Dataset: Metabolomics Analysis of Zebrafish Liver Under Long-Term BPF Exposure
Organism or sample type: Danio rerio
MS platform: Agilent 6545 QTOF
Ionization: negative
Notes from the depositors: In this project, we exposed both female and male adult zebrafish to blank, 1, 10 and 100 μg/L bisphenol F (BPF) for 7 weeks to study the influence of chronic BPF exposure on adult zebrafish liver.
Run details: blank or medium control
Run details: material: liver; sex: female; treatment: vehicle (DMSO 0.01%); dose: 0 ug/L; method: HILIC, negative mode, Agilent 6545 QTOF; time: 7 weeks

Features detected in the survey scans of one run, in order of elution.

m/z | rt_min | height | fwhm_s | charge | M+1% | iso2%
103.0 | 0.21 | 3.0e2 | 15 | - | - | -
196.0 | 0.31 | 3.2e2 | 22 | - | - | -
85.0 | 0.39 | 2.9e2 | 6 | - | - | -
265.0 | 0.46 | 2.6e2 | 7 | - | - | -
293.0 | 0.62 | 4.0e2 | 15 | - | - | -
136.0 | 0.64 | 3.7e2 | 14 | - | - | -
101.0 | 0.66 | 2.7e2 | 8 | - | - | -
101.1 | 0.67 | 4.3e2 | 12 | - | - | -
210.9 | 0.67 | 3.8e2 | 15 | - | - | -
238.1 | 0.67 | 3.8e2 | 15 | - | - | -
279.9 | 0.67 | 3.0e2 | 15 | - | - | -
93.0 | 0.67 | 2.5e2 | 6 | - | - | -
89.0 | 0.69 | 3.6e2 | 15 | - | - | -
173.0 | 0.72 | 2.9e2 | 10 | - | - | -
175.0 | 0.74 | 3.6e2 | 16 | - | - | -
202.0 | 0.75 | 2.8e2 | 6 | - | - | -
265.1 | 0.75 | 2.7e2 | 14 | - | - | -
256.2 | 0.80 | 4.3e2 | 8 | - | - | -
136.0 | 0.80 | 3.8e2 | 16 | - | - | -
485.1 | 0.84 | 4.4e2 | 19 | - | - | -
411.1 | 0.84 | 3.8e2 | 14 | - | - | -
101.1 | 0.87 | 4.1e2 | 21 | - | - | -
309.2 | 0.94 | 3.8e2 | 6 | - | - | -
311.3 | 0.97 | 3.4e2 | 4 | - | - | -
299.3 | 0.97 | 2.8e2 | 4 | - | - | -
459.3 | 0.99 | 4.1e2 | 4 | - | - | -
297.2 | 1.00 | 4.3e2 | 6 | - | - | -
325.2 | 1.00 | 4.3e2 | 6 | - | - | -
871.5 | 1.00 | 3.4e2 | 4 | - | - | -
621.4 | 1.00 | 3.2e2 | 4 | - | - | -
265.2 | 1.00 | 2.6e2 | 5 | - | - | -
527.3 | 1.02 | 4.4e2 | 7 | - | - | -
285.2 | 1.02 | 4.1e2 | 7 | - | - | -
205.2 | 1.05 | 3.6e2 | 5 | - | - | -
906.6 | 1.05 | 3.4e2 | 7 | - | - | -
236.1 | 1.05 | 2.6e2 | 5 | - | - | -
812.5 | 1.07 | 3.2e2 | 5 | - | - | -
784.5 | 1.07 | 3.2e2 | 5 | - | - | -
165.0 | 1.12 | 3.2e2 | 8 | - | - | -
89.0 | 1.32 | 3.6e2 | 7 | - | - | -
169.1 | 1.33 | 3.8e2 | 9 | - | - | -
297.2 | 1.35 | 2.5e2 | 7 | - | - | -
215.0 | 1.37 | 4.1e2 | 15 | - | - | -
783.2 | 1.37 | 3.6e2 | 7 | - | - | -
107.9 | 1.48 | 3.3e2 | 15 | - | - | -
212.8 | 1.50 | 2.9e2 | 5 | - | - | -
196.9 | 1.52 | 3.5e2 | 10 | - | - | -
194.9 | 1.53 | 3.2e2 | 12 | - | - | -
109.0 | 1.55 | 3.7e2 | 11 | - | - | -
336.9 | 1.58 | 2.6e2 | 10 | - | - | -
194.9 | 1.63 | 4.2e2 | 9 | - | - | -
83.0 | 1.65 | 4.4e2 | 25 | - | - | -
966.0 | 1.65 | 3.2e2 | 20 | - | - | -
265.1 | 1.65 | 3.0e2 | 10 | - | - | -
89.0 | 1.65 | 2.8e2 | 9 | - | - | -
150.0 | 1.67 | 4.5e2 | 24 | - | - | -
790.5 | 1.67 | 4.1e2 | 11 | - | - | -
841.5 | 1.67 | 3.1e2 | 6 | - | - | -
883.5 | 1.68 | 3.7e2 | 7 | - | - | -
893.6 | 1.68 | 3.5e2 | 7 | - | - | -
850.6 | 1.68 | 3.2e2 | 5 | - | - | -
894.6 | 1.70 | 3.9e2 | 7 | - | - | -
762.5 | 1.70 | 3.8e2 | 8 | - | - | -
834.5 | 1.70 | 3.5e2 | 6 | - | - | -
731.3 | 1.72 | 3.9e2 | 8 | - | - | -
213.0 | 1.72 | 3.7e2 | 7 | - | - | -
381.2 | 1.78 | 3.3e2 | 9 | - | - | -
85.0 | 1.85 | 4.2e2 | 8 | - | - | -
305.1 | 1.90 | 3.7e2 | 4 | - | - | -
284.3 | 1.95 | 3.9e2 | 98 | - | - | -
281.1 | 1.96 | 3.7e2 | 4 | - | - | -
256.2 | 2.00 | 4.3e2 | 24 | - | - | -
210.9 | 2.00 | 3.2e2 | 9 | - | - | -
81.0 | 2.00 | 3.0e2 | 9 | - | - | -
465.3 | 2.06 | 3.9e2 | 11 | - | - | -
150.0 | 2.06 | 3.0e2 | 11 | - | - | -
101.0 | 2.08 | 4.1e2 | 8 | - | - | -
339.1 | 2.08 | 3.0e2 | 16 | - | - | -
180.0 | 2.11 | 3.9e2 | 7 | - | - | -
445.2 | 2.18 | 3.7e2 | 9 | - | - | -
228.1 | 2.18 | 3.0e2 | 5 | - | - | -
256.2 | 2.20 | 3.9e2 | 17 | - | - | -
85.0 | 2.20 | 3.8e2 | 15 | - | - | -
101.1 | 2.21 | 4.1e2 | 20 | - | - | -
93.0 | 2.21 | 2.8e2 | 17 | - | - | -
183.0 | 2.23 | 2.9e2 | 10 | - | - | -
150.0 | 2.25 | 3.3e2 | 15 | - | - | -
966.0 | 2.25 | 2.6e2 | 9 | - | - | -
293.1 | 2.26 | 3.5e2 | 4 | - | - | -
224.1 | 2.28 | 4.2e2 | 13 | - | - | -
106.0 | 2.28 | 4.2e2 | 127 | - | - | -
210.9 | 2.28 | 3.6e2 | 25 | - | - | -
411.1 | 2.28 | 3.3e2 | 7 | - | - | -
201.1 | 2.28 | 3.0e2 | 12 | - | - | -
485.1 | 2.31 | 4.0e2 | 46 | - | - | -
270.0 | 2.31 | 3.2e2 | 6 | - | - | -
136.0 | 2.33 | 4.0e2 | 42 | - | - | -
125.9 | 2.36 | 3.1e2 | 15 | - | - | -
339.2 | 2.36 | 2.7e2 | 6 | - | - | -
396.9 | 2.40 | 3.9e2 | 24 | - | - | -
